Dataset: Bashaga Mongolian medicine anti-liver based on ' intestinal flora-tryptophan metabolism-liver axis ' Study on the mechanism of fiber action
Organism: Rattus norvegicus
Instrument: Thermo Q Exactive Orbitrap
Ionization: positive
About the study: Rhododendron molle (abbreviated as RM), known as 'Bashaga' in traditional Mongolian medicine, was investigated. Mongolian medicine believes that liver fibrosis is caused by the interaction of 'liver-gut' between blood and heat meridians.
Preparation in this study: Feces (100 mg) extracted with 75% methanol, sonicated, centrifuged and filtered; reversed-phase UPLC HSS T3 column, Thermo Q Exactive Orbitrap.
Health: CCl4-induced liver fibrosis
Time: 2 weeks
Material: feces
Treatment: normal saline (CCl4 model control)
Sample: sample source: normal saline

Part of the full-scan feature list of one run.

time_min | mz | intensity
4.12 | 197.081 | 2.0e5
4.15 | 331.081 | 1.4e6
4.15 | 309.160 | 8.5e5
4.15 | 345.134 | 6.9e5
4.15 | 125.964 | 1.2e5
4.18 | 615.234 | 6.4e5
4.18 | 123.044 | 5.0e5
4.18 | 331.227 | 3.8e5
4.18 | 147.044 | 3.4e5
4.18 | 179.071 | 3.0e5
4.18 | 389.196 | 2.9e5
4.18 | 147.117 | 2.5e5
4.18 | 133.065 | 2.4e5
4.18 | 229.144 | 2.2e5
4.18 | 112.520 | 1.9e5
4.18 | 341.139 | 1.9e5
4.18 | 144.081 | 1.9e5
4.22 | 277.144 | 8.5e5
4.22 | 249.185 | 7.3e5
4.22 | 285.665 | 5.4e5
4.22 | 351.253 | 5.3e5
4.22 | 471.311 | 5.0e5
4.22 | 416.247 | 4.7e5
4.22 | 359.149 | 4.6e5
4.22 | 341.175 | 3.4e5
4.22 | 415.321 | 3.3e5
4.22 | 267.196 | 3.3e5
4.22 | 473.363 | 3.2e5
4.22 | 267.159 | 3.1e5
4.22 | 221.117 | 2.7e5
4.22 | 289.216 | 2.1e5
4.22 | 207.102 | 2.0e5
4.22 | 122.060 | 2.0e5
4.22 | 453.300 | 2.0e5
4.22 | 165.128 | 1.8e5
4.22 | 451.320 | 1.7e5
4.22 | 214.217 | 1.5e5
4.22 | 295.153 | 1.4e5
4.22 | 136.076 | 1.4e5
4.22 | 467.316 | 1.2e5
4.26 | 383.327 | 1.3e6
4.26 | 437.302 | 1.1e6
4.26 | 365.316 | 1.1e6
4.26 | 651.241 | 1.1e6
4.26 | 260.259 | 1.0e6
4.26 | 429.118 | 8.4e5
4.26 | 646.286 | 4.7e5
4.26 | 635.210 | 4.6e5
4.26 | 630.255 | 4.2e5
4.26 | 629.259 | 3.7e5
4.26 | 252.123 | 2.9e5
4.26 | 211.097 | 2.8e5
4.26 | 337.253 | 2.8e5
4.26 | 365.233 | 2.7e5
4.26 | 329.211 | 1.9e5
4.26 | 305.211 | 1.3e5
4.29 | 209.081 | 7.7e5
4.29 | 347.222 | 6.8e5
4.29 | 505.316 | 2.2e5
4.29 | 619.312 | 2.2e5
4.29 | 444.319 | 1.3e5
4.29 | 149.060 | 1.3e5
4.33 | 290.269 | 2.0e6
4.33 | 275.128 | 1.7e6
4.33 | 250.112 | 1.3e6
4.33 | 439.320 | 1.0e6
4.33 | 362.326 | 1.0e6
4.33 | 403.353 | 9.9e5
4.33 | 441.337 | 9.6e5
4.33 | 151.076 | 8.0e5
4.33 | 595.349 | 6.1e5
4.33 | 459.348 | 5.9e5
4.33 | 411.326 | 5.7e5
4.33 | 461.326 | 5.0e5
4.33 | 247.133 | 4.7e5
4.33 | 427.267 | 4.5e5
4.33 | 148.133 | 4.1e5
4.33 | 442.280 | 4.0e5
4.33 | 200.245 | 3.9e5
4.33 | 403.284 | 2.9e5
4.33 | 201.235 | 2.4e5
4.33 | 446.258 | 2.3e5
4.33 | 265.144 | 2.2e5
4.33 | 243.138 | 2.1e5
4.33 | 424.329 | 1.9e5
4.33 | 144.138 | 1.9e5
4.33 | 503.337 | 1.8e5
4.33 | 470.276 | 1.8e5
4.33 | 305.175 | 1.7e5
4.33 | 130.164 | 1.7e5
4.33 | 108.023 | 1.6e5
4.33 | 161.096 | 1.5e5
4.33 | 327.232 | 1.5e5
4.33 | 321.206 | 1.4e5
4.37 | 167.143 | 1.2e6
4.37 | 209.154 | 1.1e6
4.37 | 149.133 | 6.8e5
4.37 | 227.164 | 5.4e5
4.37 | 136.022 | 4.7e5
4.37 | 222.113 | 2.8e5
4.40 | 185.154 | 9.6e5
4.40 | 326.105 | 6.2e5
4.40 | 316.285 | 4.1e5
4.44 | 279.232 | 1.9e6
4.44 | 442.301 | 1.6e6
4.44 | 355.246 | 1.1e6
4.44 | 482.330 | 1.0e6
4.44 | 347.258 | 8.2e5
4.44 | 315.253 | 6.7e5
4.44 | 355.295 | 6.7e5
4.44 | 373.306 | 5.3e5
4.44 | 333.264 | 4.8e5
4.44 | 259.097 | 4.1e5
4.44 | 123.079 | 3.8e5
4.44 | 447.257 | 3.3e5
4.44 | 140.082 | 3.3e5
4.44 | 411.358 | 3.1e5
4.44 | 197.081 | 3.1e5
4.44 | 255.211 | 2.8e5
4.44 | 325.274 | 2.7e5
4.44 | 425.274 | 2.1e5
4.44 | 293.284 | 1.9e5
4.44 | 303.170 | 1.9e5
4.44 | 383.277 | 1.5e5
4.44 | 231.159 | 1.4e5
4.48 | 387.358 | 1.9e6
4.48 | 271.115 | 5.9e5
4.48 | 815.288 | 2.7e5
4.48 | 289.253 | 2.6e5
4.48 | 112.520 | 2.2e5
4.48 | 354.250 | 1.9e5
4.51 | 203.107 | 1.8e5
4.55 | 391.284 | 1.6e6
4.55 | 473.327 | 1.4e6
4.55 | 361.285 | 1.3e6
4.55 | 379.296 | 9.8e5
4.55 | 437.342 | 7.6e5
4.55 | 431.316 | 7.0e5
4.55 | 427.321 | 6.7e5
4.55 | 258.243 | 6.2e5
4.55 | 630.333 | 4.0e5
4.55 | 423.362 | 3.4e5
4.55 | 363.217 | 3.0e5
4.55 | 487.305 | 2.8e5
4.55 | 349.322 | 2.6e5
4.55 | 441.373 | 2.6e5
4.55 | 357.170 | 2.5e5
4.55 | 253.144 | 1.8e5
4.59 | 355.263 | 1.5e6
4.59 | 371.258 | 9.0e5
4.59 | 163.039 | 3.7e5
4.59 | 635.287 | 3.1e5
4.59 | 547.361 | 2.7e5
4.59 | 446.311 | 2.6e5
4.59 | 220.154 | 2.2e5
4.59 | 409.310 | 1.8e5
4.59 | 167.999 | 1.6e5
4.59 | 201.235 | 1.5e5
4.59 | 339.217 | 1.4e5
4.62 | 333.243 | 1.9e5
4.66 | 363.253 | 1.8e6
4.66 | 456.281 | 1.5e6
4.66 | 288.290 | 1.4e6
4.66 | 385.343 | 8.1e5
4.66 | 345.243 | 7.7e5
4.66 | 314.305 | 7.4e5
4.66 | 461.236 | 6.6e5
4.66 | 269.211 | 6.2e5
4.66 | 383.327 | 5.8e5
4.66 | 407.207 | 5.2e5
4.66 | 251.201 | 4.9e5
4.66 | 251.164 | 4.3e5
4.66 | 200.230 | 4.1e5
4.66 | 307.263 | 4.0e5
4.66 | 544.369 | 3.5e5
4.66 | 309.206 | 3.5e5
4.66 | 460.328 | 3.1e5
4.66 | 381.225 | 3.1e5
4.66 | 327.232 | 2.8e5
4.66 | 500.322 | 2.5e5
4.66 | 244.227 | 2.4e5
4.66 | 339.301 | 2.3e5
4.66 | 485.289 | 2.3e5
4.66 | 364.233 | 2.3e5
4.66 | 545.345 | 2.2e5
4.66 | 526.287 | 2.0e5
4.66 | 271.206 | 1.9e5
4.66 | 381.262 | 1.9e5
4.66 | 319.190 | 1.6e5
4.66 | 533.382 | 1.6e5
4.66 | 431.280 | 1.5e5
4.66 | 469.295 | 1.4e5
4.66 | 133.065 | 1.4e5
4.66 | 336.238 | 1.4e5
4.66 | 177.091 | 1.3e5
4.66 | 449.326 | 1.3e5
4.66 | 415.285 | 1.3e5
4.66 | 144.175 | 1.3e5
4.66 | 417.337 | 1.2e5
4.66 | 341.232 | 1.2e5
